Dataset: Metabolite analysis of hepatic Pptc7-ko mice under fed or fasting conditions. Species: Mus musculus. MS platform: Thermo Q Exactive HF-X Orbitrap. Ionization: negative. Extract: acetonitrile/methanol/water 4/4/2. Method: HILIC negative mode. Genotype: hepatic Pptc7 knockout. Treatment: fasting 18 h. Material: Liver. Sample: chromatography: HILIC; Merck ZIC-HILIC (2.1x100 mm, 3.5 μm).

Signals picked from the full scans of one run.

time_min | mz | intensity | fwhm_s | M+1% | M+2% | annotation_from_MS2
0.05 | 310.9022 | 4.2e7 | 26 | - | - |
0.05 | 314.9279 | 1.1e7 | 30 | - | - |
0.17 | 119.0341 | 1.3e7 | 31 | - | - |
0.18 | 82.9532 | 9.2e6 | 26 | - | - |
0.20 | 146.9652 | 7.0e7 | 31 | - | - |
0.35 | 141.0161 | 6.3e7 | 30 | - | - |
0.35 | 521.2661 | 1.2e7 | 3 | 33 | 6 |
0.35 | 143.9906 | 9.4e6 | 29 | - | - |
0.42 | 493.2634 | 1.0e7 | 2 | 28 | - |
0.42 | 473.2828 | 6.6e7 | 2 | 31 | 11 |
0.42 | 337.2055 | 3.4e7 | 2 | 17 | - |
0.42 | 321.2105 | 1.5e7 | 2 | - | - |
0.42 | 328.0716 | 8.4e6 | 3 | 9 | 12 |
0.43 | 465.3044 | 9.9e8 | 2 | 30 | 3 |
0.43 | 309.1742 | 1.3e8 | 2 | 14 | - |
0.43 | 293.1793 | 1.1e8 | 2 | 15 | 4 |
0.43 | 463.2892 | 5.1e7 | 3 | 31 | - |
0.43 | 477.3043 | 2.2e7 | 2 | 34 | - |
0.43 | 479.3204 | 1.8e7 | 2 | 28 | - |
0.43 | 547.3080 | 1.2e7 | 3 | 30 | - |
0.44 | 265.1480 | 4.4e8 | 2 | 13 | 5 |
0.44 | 353.2004 | 9.6e7 | 2 | 18 | 4 |
0.44 | 381.2318 | 2.1e7 | 2 | 22 | - |
0.44 | 425.2580 | 1.3e7 | 2 | - | - |
0.44 | 485.2814 | 1.2e7 | 4 | 32 | - |
0.44 | 497.2946 | 1.2e7 | 5 | 27 | - |
0.45 | 339.2000 | 6.7e7 | 3 | 19 | - |
0.45 | 397.2267 | 4.9e7 | 2 | 19 | - |
0.45 | 450.2899 | 1.6e7 | 2 | - | - |
0.45 | 312.0945 | 1.3e7 | 3 | 10 | - |
0.45 | 510.3259 | 1.2e7 | 2 | - | - |
0.45 | 484.3105 | 1.1e7 | 2 | - | - |
0.45 | 312.0773 | 8.4e6 | 4 | - | - |
0.45 | 512.3420 | 6.8e6 | 2 | - | - |
0.46 | 432.2791 | 1.1e8 | 2 | 24 | - |
0.46 | 574.4519 | 1.0e8 | 2 | 35 | 6 |
0.46 | 325.1844 | 9.9e7 | 2 | 19 | - |
0.46 | 588.4674 | 5.2e7 | 2 | 38 | - |
0.46 | 560.4359 | 2.7e7 | 2 | 36 | - |
0.46 | 481.2997 | 2.3e7 | 2 | 17 | - |
0.46 | 441.2530 | 2.2e7 | 2 | - | - |
0.46 | 695.3129 | 1.9e7 | 2 | 40 | - |
0.46 | 459.3272 | 1.8e7 | 2 | 34 | - |
0.46 | 250.1450 | 1.6e7 | 2 | - | - |
0.46 | 456.2793 | 1.5e7 | 2 | - | - |
0.46 | 409.2267 | 1.5e7 | 3 | - | - |
0.46 | 521.2661 | 8.3e6 | 2 | 33 | 9 |
0.46 | 458.2952 | 7.5e6 | 3 | - | - |
0.47 | 311.1689 | 8.5e7 | 2 | 17 | - |
0.47 | 155.0010 | 6.7e7 | 30 | - | - |
0.47 | 405.2225 | 6.0e7 | 3 | 28 | 5 |
0.47 | 602.4469 | 3.8e7 | 2 | 35 | - | C33H64NO6S-
0.47 | 297.1531 | 2.6e7 | 2 | 18 | - |
0.47 | 655.4222 | 1.8e7 | 3 | 41 | - |
0.47 | 616.4623 | 1.6e7 | 2 | 40 | - |
0.47 | 588.4312 | 1.3e7 | 2 | 37 | - |
0.47 | 89.0234 | 1.1e7 | 30 | - | - |
0.47 | 448.2741 | 1.1e7 | 5 | 25 | - |
0.47 | 277.1447 | 1.1e7 | 2 | - | - |
0.47 | 82.9531 | 1.0e7 | 4 | - | - |
0.47 | 403.2645 | 9.9e6 | 2 | 30 | - |
0.47 | 339.2329 | 9.8e6 | 2 | - | - |
0.47 | 428.2477 | 9.5e6 | 2 | - | - |
0.47 | 165.0402 | 9.3e6 | 3 | - | - |
0.47 | 430.2636 | 9.1e6 | 2 | - | - |
0.47 | 506.2914 | 8.2e6 | 2 | 30 | - |
0.47 | 493.1540 | 6.9e6 | 3 | 31 | - |
0.48 | 604.4625 | 7.3e7 | 2 | 38 | 7 |
0.48 | 301.1595 | 7.0e7 | 2 | 20 | - |
0.48 | 390.2400 | 6.5e7 | 3 | 22 | 3 |
0.48 | 618.4778 | 4.0e7 | 2 | 29 | - |
0.48 | 249.1496 | 3.0e7 | 2 | - | - |
0.48 | 233.1546 | 2.7e7 | 2 | - | - |
0.48 | 378.2320 | 2.3e7 | 2 | - | - |
0.48 | 590.4465 | 2.2e7 | 2 | 35 | - |
0.48 | 116.9276 | 1.1e7 | 29 | - | - |
0.48 | 205.1594 | 7.9e6 | 2 | - | - |
0.48 | 374.2450 | 2.3e9 | 3 | 23 | 3 |
0.48 | 434.2660 | 2.4e8 | 3 | 24 | 4 |
0.48 | 437.2406 | 5.9e7 | 4 | 25 | 4 |
0.48 | 296.0996 | 3.9e7 | 2 | 11 | 7 |
0.48 | 244.1012 | 3.9e7 | 2 | 12 | - | C11H18NO3S-
0.48 | 417.2509 | 3.2e7 | 3 | 21 | - |
0.48 | 268.0320 | 1.7e7 | 3 | - | - |
0.48 | 373.7766 | 1.5e7 | 3 | 44 | - |
0.48 | 211.1336 | 1.4e7 | 2 | - | - |
0.48 | 295.1156 | 1.4e7 | 2 | - | - |
0.48 | 395.2438 | 1.1e7 | 2 | 25 | - |
0.48 | 749.4982 | 1.1e7 | 2 | - | - |
0.48 | 236.0961 | 1.1e7 | 2 | - | - |
0.48 | 374.7075 | 8.0e6 | 3 | 23 | - |
0.48 | 499.3105 | 7.1e6 | 4 | 36 | - |
0.49 | 377.0700 | 3.4e7 | 3 | 21 | - |
0.49 | 350.2008 | 3.0e7 | 2 | 17 | - |
0.49 | 239.0596 | 1.7e7 | 4 | - | - |
0.49 | 333.9884 | 1.7e7 | 2 | - | - |
0.49 | 410.2216 | 1.4e7 | 4 | 22 | 29 |
0.49 | 197.0968 | 1.3e7 | 2 | - | - |
0.49 | 275.1687 | 1.3e7 | 2 | 18 | 67 |
0.49 | 243.9777 | 1.2e7 | 4 | - | - |
0.49 | 223.0281 | 1.2e7 | 4 | - | - |
0.49 | 312.0768 | 1.1e7 | 3 | - | - |
0.50 | 289.9623 | 2.8e8 | 3 | 8 | 13 |
0.50 | 165.9784 | 9.5e7 | 3 | 8 | 9 |
0.50 | 187.0065 | 8.1e7 | 4 | 8 | 4 |
0.50 | 172.9573 | 5.4e7 | 5 | - | - |
0.50 | 653.3020 | 2.1e7 | 2 | 33 | - |
0.50 | 154.9467 | 1.4e7 | 5 | - | - |
0.50 | 232.9789 | 9.6e6 | 5 | - | - |
0.51 | 301.2174 | 4.0e8 | 4 | 22 | - |
0.51 | 678.4857 | 8.9e7 | 2 | 48 | - |
0.51 | 676.4702 | 5.9e7 | 3 | 45 | - |
0.51 | 252.0370 | 2.1e7 | 3 | - | - |
0.51 | 385.2366 | 1.9e7 | 2 | - | - |
0.51 | 399.2209 | 1.5e7 | 2 | - | - |
0.51 | 397.2053 | 1.3e7 | 3 | 15 | - |
0.51 | 308.1902 | 9.9e6 | 2 | - | - |
0.51 | 273.9676 | 9.6e6 | 3 | - | - |
0.51 | 383.2209 | 9.4e6 | 2 | - | - |
0.51 | 276.0701 | 7.6e6 | 2 | - | - |
0.52 | 303.2331 | 5.4e8 | 3 | 22 | 2 |
0.52 | 299.2018 | 5.0e8 | 2 | 23 | - |
0.52 | 388.2531 | 2.3e8 | 3 | 22 | - |
0.52 | 432.2216 | 1.7e8 | 2 | 25 | - |
0.52 | 434.2376 | 1.5e8 | 2 | 25 | - |
0.52 | 473.2183 | 9.3e7 | 2 | 26 | - |
0.52 | 410.2374 | 7.3e7 | 2 | 22 | - |
0.52 | 408.2216 | 4.3e7 | 3 | 18 | - |
0.52 | 280.1225 | 4.0e7 | 2 | - | - |
0.52 | 331.2644 | 3.8e7 | 2 | - | - |
0.52 | 674.4544 | 3.6e7 | 3 | 37 | - |
0.52 | 390.2693 | 3.5e7 | 3 | - | - |
0.52 | 309.2800 | 3.3e7 | 2 | - | - |
0.52 | 713.4072 | 2.4e7 | 2 | - | - |
0.52 | 267.1140 | 1.8e7 | 2 | - | - |
0.52 | 656.5014 | 1.8e7 | 2 | 52 | 26 |
0.52 | 717.4378 | 1.7e7 | 2 | - | - |
0.52 | 436.2539 | 1.4e7 | 2 | - | - |
0.52 | 228.0003 | 1.1e7 | 3 | - | - |
0.52 | 412.2539 | 9.9e6 | 2 | - | - |
0.52 | 351.0546 | 9.6e6 | 3 | - | - |
0.52 | 715.4216 | 9.3e6 | 2 | - | - |
0.52 | 654.4858 | 8.4e6 | 2 | - | - |
0.52 | 239.1288 | 8.3e6 | 2 | - | - |
0.52 | 363.2523 | 8.1e6 | 2 | - | - |
0.52 | 456.2031 | 7.9e6 | 2 | - | - |
0.52 | 449.1741 | 7.5e6 | 2 | - | - |
0.52 | 414.2685 | 7.1e6 | 3 | - | - |
0.53 | 327.2331 | 1.4e9 | 2 | 24 | 2 | FA 22:6, C22H32O2 [M-H]-
0.53 | 281.2486 | 8.0e8 | 2 | 19 | 2 |
0.53 | 279.2330 | 7.1e8 | 3 | 20 | - |
0.53 | 386.2374 | 2.8e8 | 2 | 22 | - |
0.53 | 283.2642 | 1.3e8 | 2 | 19 | - |
0.53 | 362.2373 | 1.1e8 | 3 | 20 | 4 |
0.53 | 329.2488 | 1.1e8 | 2 | 25 | - |
0.53 | 248.1326 | 9.8e7 | 2 | 12 | - |
0.53 | 275.1438 | 8.4e7 | 2 | 13 | - |
0.53 | 384.2217 | 7.2e7 | 3 | 21 | - |
0.53 | 305.2487 | 3.3e7 | 2 | 22 | - |
0.53 | 382.2060 | 3.2e7 | 3 | 21 | - |
0.53 | 208.1010 | 2.3e7 | 2 | - | - |
0.53 | 255.2330 | 4.3e8 | 2 | 17 | - |
0.53 | 273.9852 | 4.0e8 | 3 | 9 | 8 | C9H8NO5S2-
0.53 | 253.2173 | 1.5e8 | 2 | 16 | - |
0.53 | 332.1902 | 1.1e8 | 3 | 20 | 5 |
0.53 | 277.2174 | 1.1e8 | 2 | 21 | - |
0.53 | 356.1903 | 9.4e7 | 3 | 19 | 3 |
0.53 | 360.2216 | 8.4e7 | 3 | 21 | - |
0.53 | 354.1746 | 6.2e7 | 2 | 21 | - |
0.53 | 358.2060 | 6.2e7 | 2 | 20 | - |
0.53 | 172.9908 | 5.1e7 | 4 | 6 | 5 | C6H6O4S [M-H]-
0.53 | 334.2059 | 3.0e7 | 3 | 20 | - |
0.53 | 275.2016 | 2.3e7 | 2 | - | - |
0.53 | 251.2016 | 2.0e7 | 2 | - | - |
0.53 | 400.2163 | 1.2e7 | 4 | 21 | - |
0.53 | 234.1169 | 1.1e7 | 2 | - | - |
0.53 | 261.1279 | 7.8e6 | 2 | - | - |
0.53 | 513.2895 | 7.4e6 | 5 | 30 | - |
0.53 | 267.2333 | 7.3e6 | 4 | - | - |
0.54 | 330.1746 | 7.0e7 | 2 | 18 | - |
0.54 | 223.1701 | 2.5e7 | 2 | - | - |
0.54 | 225.1858 | 2.4e7 | 2 | - | - |
0.54 | 227.2014 | 1.7e7 | 2 | - | - |
0.54 | 249.1860 | 1.3e7 | 2 | - | - |
0.54 | 352.1589 | 7.8e6 | 2 | - | - |
0.55 | 112.9847 | 5.6e9 | 3 | 2 | - |
0.55 | 248.9604 | 2.0e8 | 2 | 4 | - |
0.55 | 226.9783 | 1.9e8 | 3 | 5 | - |
0.55 | 150.0012 | 9.0e7 | 2 | 7 | 3 |
0.55 | 68.9947 | 8.8e7 | 3 | - | - |
0.55 | 98.9481 | 5.0e7 | 3 | - | - |
0.55 | 384.9353 | 3.2e7 | 2 | - | - |
0.55 | 304.1589 | 2.8e7 | 3 | 13 | - |
0.55 | 154.9730 | 2.4e7 | 2 | - | - |
0.55 | 764.5515 | 1.7e7 | 2 | - | - |
0.55 | 100.9452 | 1.5e7 | 3 | - | - |
0.55 | 520.9104 | 1.4e7 | 2 | - | - |
0.55 | 197.9627 | 1.1e7 | 3 | - | - |
0.55 | 328.1588 | 1.0e7 | 3 | - | - |
0.55 | 306.1746 | 9.6e6 | 3 | - | - |
0.55 | 395.2438 | 9.5e6 | 3 | - | - |
0.55 | 372.1853 | 9.0e6 | 3 | - | - |
0.55 | 297.2436 | 8.9e6 | 3 | 23 | - |
0.55 | 264.9344 | 8.4e6 | 2 | - | - |
0.55 | 197.1543 | 8.3e6 | 3 | - | - |
0.56 | 736.5201 | 6.3e7 | 2 | 49 | - |
0.56 | 321.0439 | 2.3e7 | 2 | - | - |
0.56 | 653.3027 | 1.6e7 | 2 | - | - |
0.56 | 202.0539 | 1.4e7 | 2 | - | - |
0.56 | 157.1227 | 1.1e7 | 2 | - | - |
0.56 | 212.0053 | 8.6e6 | 3 | - | - |
0.57 | 513.2722 | 1.3e8 | 2 | - | - |
0.57 | 541.2270 | 1.5e7 | 2 | - | - |
0.57 | 492.2796 | 8.8e6 | 2 | 39 | - |
0.57 | 494.2951 | 6.8e6 | 2 | - | - |
0.58 | 242.1761 | 5.9e7 | 2 | - | - | C13H24NO3-
0.58 | 129.0549 | 8.4e6 | 2 | - | - |
0.58 | 293.1759 | 8.0e6 | 2 | - | - |
0.59 | 297.1344 | 1.5e8 | 3 | 16 | 2 | C15H21O6-
0.59 | 357.1557 | 4.2e7 | 3 | 18 | - | C17H25O8-
0.59 | 619.2897 | 9.4e6 | 3 | 30 | - |
0.59 | 788.5245 | 8.8e6 | 10 | - | - |
0.59 | 200.1288 | 8.6e6 | 2 | 10 | - |
0.59 | 596.2886 | 8.2e6 | 2 | 36 | - |
0.60 | 329.1906 | 4.1e7 | 2 | 16 | 1 |
0.60 | 163.0605 | 1.2e7 | 3 | - | - |
0.60 | 374.2450 | 2.0e7 | 4 | - | - |
0.60 | 119.0341 | 1.9e7 | 61 | 5 | - |
0.60 | 411.1274 | 1.1e7 | 3 | 18 | - | C17H22F3O8-
0.61 | 248.9604 | 3.2e7 | 8 | - | - |
0.61 | 194.9882 | 1.1e7 | 9 | - | - |
0.62 | 141.0161 | 1.1e8 | 5 | 5 | 1 |
0.63 | 197.9628 | 9.2e6 | 8 | 3 | - |
0.66 | 762.5089 | 2.8e7 | 10 | 48 | - | PE 38:6, C43H74NO8P [M-H]-
0.66 | 885.5508 | 1.8e7 | 7 | 53 | 19 |
0.66 | 766.5400 | 1.2e7 | 9 | 46 | 13 |
0.66 | 738.5087 | 9.0e6 | 9 | 46 | - |
0.68 | 273.9852 | 5.1e7 | 5 | 9 | 9 | C9H8NO5S2-
0.70 | 112.9847 | 1.4e9 | 5 | 2 | - |
0.70 | 68.9947 | 1.9e7 | 5 | - | - |
0.70 | 226.9783 | 1.4e7 | 4 | 9 | - |
0.71 | 100.9327 | 7.3e6 | 10 | - | - |
0.72 | 321.0439 | 9.3e6 | 4 | 20 | 5 |
0.73 | 146.9652 | 3.2e7 | 10 | - | - |
0.77 | 310.9023 | 1.9e7 | 16 | - | - |
0.77 | 156.9450 | 1.8e7 | 3 | 2 | 10 |
0.79 | 232.9246 | 6.0e7 | 17 | - | - |
0.79 | 292.8917 | 2.0e7 | 16 | - | - |
0.79 | 154.9467 | 1.2e7 | 55 | - | - |
0.79 | 233.9241 | 8.9e6 | 17 | 11 | 7 |
0.79 | 292.9460 | 7.0e6 | 16 | - | - |
0.81 | 172.9573 | 4.5e7 | 55 | - | - |
0.86 | 232.8591 | 2.9e7 | 5 | 2 | 13 |
0.89 | 229.0577 | 2.5e7 | 3 | 7 | - | C7H9N4O5-
0.95 | 244.8971 | 6.9e6 | 4 | - | - |
0.96 | 163.0605 | 2.2e7 | 4 | 7 | - | C6H11O5-
0.96 | 360.1302 | 2.0e7 | 4 | 17 | 3 |
0.96 | 297.1345 | 2.9e8 | 4 | 17 | 2 | C15H21O6-
0.96 | 357.1557 | 8.8e7 | 4 | 18 | 2 | C17H25O8-
0.96 | 333.1112 | 9.1e6 | 5 | 16 | 29 |
0.97 | 124.9906 | 1.0e7 | 6 | - | - |
1.02 | 242.1761 | 5.2e7 | 15 | 14 | - | C13H24NO3-
1.06 | 496.2744 | 8.1e6 | 12 | 28 | - |
1.10 | 129.0549 | 1.8e7 | 9 | 7 | - |
1.11 | 153.9809 | 1.1e7 | 6 | - | - |
1.17 | 111.0191 | 4.7e7 | 9 | 5 | - |
1.17 | 134.0464 | 1.2e7 | 15 | 5 | - |
1.21 | 82.9532 | 3.2e7 | 5 | - | - |
1.21 | 84.9502 | 1.2e7 | 5 | - | - |
1.26 | 126.9042 | 6.8e6 | 4 | - | - |
1.31 | 110.9571 | 5.1e7 | 5 | 1 | 9 |
1.35 | 110.9748 | 2.0e7 | 5 | 1 | 4 |
1.38 | 512.2691 | 3.5e7 | 20 | 29 | - |
1.41 | 212.0020 | 5.4e7 | 5 | 9 | 4 | C8H6NO4S-
1.41 | 194.0124 | 1.0e7 | 15 | 6 | 5 | C5H8NO5S-
1.52 | 498.2901 | 1.2e8 | 21 | 30 | 3 |
1.54 | 210.0074 | 2.8e7 | 13 | 6 | - | C5H8NO6S-
1.60 | 244.8971 | 1.5e7 | 7 | - | - |
1.62 | 146.9652 | 9.1e7 | 36 | 0 | 1 |
1.63 | 143.9907 | 9.7e6 | 48 | 3 | - |
1.72 | 140.9678 | 2.3e7 | 5 | 2 | 10 | C2H5O3S2-
1.75 | 114.9354 | 7.9e6 | 58 | - | - |
1.82 | 156.9628 | 1.1e8 | 6 | 2 | 9 |
1.82 | 106.9799 | 1.8e7 | 8 | 2 | 5 |
1.90 | 514.2848 | 2.0e8 | 23 | 30 | 4 |
1.90 | 101.0235 | 2.1e7 | 13 | 4 | - |
1.90 | 200.0019 | 1.3e7 | 10 | 7 | 5 |
1.94 | 121.0286 | 1.0e7 | 11 | 8 | - |
1.95 | 131.0705 | 1.6e7 | 16 | 7 | - | C6H11O3-
2.00 | 210.0438 | 8.5e6 | 12 | 8 | - | C6H12NO5S-
2.14 | 117.0548 | 1.0e8 | 18 | 6 | 1 |
2.14 | 885.5509 | 1.2e7 | 21 | - | - |
2.19 | 116.9277 | 2.3e7 | 29 | - | - |
2.19 | 119.9752 | 8.6e6 | 99 | - | - |
2.21 | 762.5090 | 1.2e7 | 35 | 47 | - | PE 38:6, C43H74NO8P [M-H]-
2.21 | 766.5402 | 8.4e6 | 36 | 44 | - |
2.22 | 292.9460 | 2.6e7 | 17 | - | - |
2.22 | 329.1905 | 7.2e6 | 27 | 20 | 5 |
2.24 | 172.0973 | 2.5e7 | 25 | 9 | - |
2.24 | 283.2644 | 2.0e7 | 36 | 20 | 2 |
2.24 | 404.0338 | 1.6e7 | 18 | 17 | 6 |
2.25 | 232.9246 | 1.8e8 | 19 | - | - |
2.25 | 310.9023 | 8.6e7 | 17 | - | - |
2.25 | 292.8917 | 8.5e7 | 17 | - | - |
2.25 | 233.9241 | 2.7e7 | 19 | 13 | - |
2.25 | 370.8689 | 2.4e7 | 13 | 26 | 17 |
2.25 | 234.9215 | 1.9e7 | 18 | - | - |
2.25 | 311.9017 | 1.7e7 | 17 | - | - |
2.25 | 293.8912 | 1.7e7 | 17 | - | - |
2.25 | 312.8988 | 1.1e7 | 17 | - | - |
2.25 | 294.8882 | 1.1e7 | 17 | - | - |
2.25 | 99.0079 | 7.4e6 | 12 | - | - |
2.26 | 154.9467 | 1.8e7 | 26 | - | - |
2.33 | 173.9569 | 7.2e6 | 25 | - | - |
2.38 | 314.9280 | 1.2e7 | 32 | - | - |
2.38 | 232.9788 | 1.0e7 | 24 | - | - |
2.38 | 434.8615 | 1.0e7 | 62 | 27 | 19 |
2.39 | 134.0464 | 1.0e8 | 24 | 6 | - |
2.39 | 172.9573 | 6.8e7 | 26 | - | - |
2.39 | 326.1108 | 4.1e7 | 21 | 13 | 2 |
2.39 | 266.0896 | 1.4e7 | 22 | 12 | - |
2.39 | 374.8946 | 7.4e6 | 35 | 22 | - |
2.40 | 195.0870 | 1.1e7 | 21 | 9 | - |
2.50 | 329.0853 | 1.4e7 | 15 | 11 | - |
2.52 | 302.0663 | 1.0e7 | 10 | 11 | 32 |
2.65 | 122.9749 | 2.0e7 | 64 | - | - | C2H3O4S-
2.68 | 117.0548 | 6.5e7 | 29 | 5 | - | C5H9O3-
2.77 | 163.0176 | 8.1e6 | 18 | - | - | C4H7N2O3S-
2.87 | 75.0078 | 1.3e7 | 25 | 3 | - |
2.88 | 103.0028 | 1.1e7 | 24 | - | - |
2.95 | 512.2693 | 5.8e7 | 33 | 29 | - |
3.08 | 347.0733 | 7.1e6 | 14 | 12 | 3 |
3.08 | 254.9817 | 1.7e7 | 18 | - | - | C6H7O9S-
3.20 | 135.0304 | 2.4e8 | 22 | 5 | - | C5H3N4O-
3.20 | 379.1010 | 1.5e7 | 15 | - | - |
3.21 | 92.0245 | 8.9e6 | 23 | 4 | - |
3.29 | 306.0581 | 5.1e7 | 24 | - | - |
3.32 | 381.0066 | 1.1e7 | 19 | 15 | 6 |
3.32 | 325.0654 | 9.4e6 | 22 | - | - |
3.32 | 110.0238 | 8.1e6 | 21 | 5 | - |
3.33 | 243.0622 | 1.3e8 | 22 | 10 | - |
3.33 | 303.0835 | 9.7e6 | 22 | 13 | - |
3.45 | 87.0078 | 1.6e7 | 33 | 4 | - |
3.62 | 140.9856 | 9.0e6 | 7 | - | - |
3.68 | 140.9856 | 1.1e7 | 11 | 3 | 5 |
3.88 | 151.0254 | 2.7e8 | 26 | 6 | - |
4.10 | 325.0417 | 9.3e6 | 22 | - | - |
4.28 | 329.1906 | 9.3e6 | 58 | - | - |
4.32 | 514.2849 | 7.6e7 | 83 | 30 | - |
4.38 | 94.9798 | 8.5e6 | 46 | - | - |
4.46 | 185.0426 | 1.2e7 | 62 | - | - |
4.46 | 188.0172 | 1.1e7 | 59 | 5 | - |
4.46 | 277.0053 | 6.9e6 | 59 | - | - |
4.52 | 229.0692 | 1.6e7 | 44 | - | - |
4.54 | 103.0392 | 3.4e8 | 66 | 5 | - |
4.56 | 102.9714 | 8.1e6 | 24 | 5 | - |
4.76 | 78.9179 | 8.1e7 | 21 | - | - |
4.77 | 80.9159 | 9.2e7 | 21 | - | - |
4.83 | 270.9461 | 1.4e7 | 19 | 7 | 97 |
4.83 | 295.0672 | 9.9e6 | 49 | - | - |
4.89 | 142.9978 | 2.3e7 | 59 | - | - | C5H3O5-
4.89 | 173.0085 | 1.0e7 | 65 | - | - |
5.31 | 223.0822 | 2.0e7 | 19 | 9 | 2 | C8H15O7-
5.32 | 166.0173 | 2.7e8 | 42 | - | - |
5.36 | 167.0205 | 1.3e7 | 40 | 18 | - |
5.37 | 168.0131 | 1.2e7 | 42 | 6 | - |
6.11 | 514.2849 | 1.4e8 | 60 | 29 | - |
6.11 | 788.5249 | 1.9e7 | 21 | - | - |
6.18 | 790.5398 | 1.4e7 | 23 | 46 | 14 | PE 40:6, C45H78NO8P [M-H]-
6.18 | 789.5282 | 9.4e6 | 21 | - | - |
6.27 | 765.5274 | 8.3e6 | 27 | - | - |
6.38 | 766.5403 | 3.1e7 | 25 | 47 | 12 |
6.38 | 764.5224 | 2.0e7 | 27 | - | - |
6.45 | 762.5096 | 7.2e7 | 16 | 47 | - | PE 38:6, C43H74NO8P [M-H]-
6.50 | 738.5092 | 2.9e7 | 13 | 43 | - | PE 36:4, C41H74NO8P [M-H]-
6.70 | 740.5247 | 2.3e7 | 9 | 44 | - | PE 36:3, C41H76NO8P [M-H]-
6.70 | 742.5400 | 1.6e7 | 9 | 44 | 12 |
6.80 | 146.9652 | 6.0e7 | 116 | - | - |
6.80 | 714.5091 | 3.2e7 | 7 | 43 | 14 | PE 34:2, C39H74NO8P [M-H]-
6.80 | 237.0914 | 7.6e6 | 20 | 8 | - |
6.86 | 178.0174 | 1.1e7 | 25 | - | - | C5H8NO4S-
6.90 | 155.0010 | 7.2e7 | 337 | - | - |
6.90 | 143.9907 | 9.4e6 | 121 | 3 | - |
6.91 | 172.9574 | 6.5e7 | 27 | - | - |
6.91 | 254.0154 | 5.2e7 | 155 | 7 | - |
6.91 | 232.9789 | 1.0e7 | 25 | - | - |
6.92 | 154.9467 | 1.7e7 | 27 | - | - |
6.99 | 883.5357 | 1.1e7 | 5 | 51 | - | PI 38:5, C47H81O13P [M-H]-
6.99 | 866.5888 | 7.9e6 | 8 | 33 | - |
6.99 | 868.6080 | 7.9e6 | 8 | 52 | 16 | C48H87NO10P-
7.00 | 885.5518 | 1.4e8 | 5 | 51 | 16 |
7.04 | 864.5776 | 2.8e7 | 8 | 50 | - | C47H82NO8P [M+HCOO]-
7.04 | 857.5200 | 1.7e7 | 4 | 52 | - |
7.05 | 840.5775 | 2.7e7 | 9 | 49 | - |
7.09 | 844.6080 | 9.5e6 | 7 | 53 | 18 | C46H87NO10P-
7.10 | 816.5782 | 8.8e7 | 5 | 50 | 28 | C42H80NO8P [M+CH3COO]-
7.10 | 236.0047 | 1.7e7 | 51 | 7 | - | C6H6NO9-
7.10 | 742.5407 | 1.5e7 | 5 | 46 | 25 |
7.10 | 814.5620 | 7.0e6 | 6 | 49 | - |
7.15 | 172.9573 | 4.3e7 | 7 | - | - |
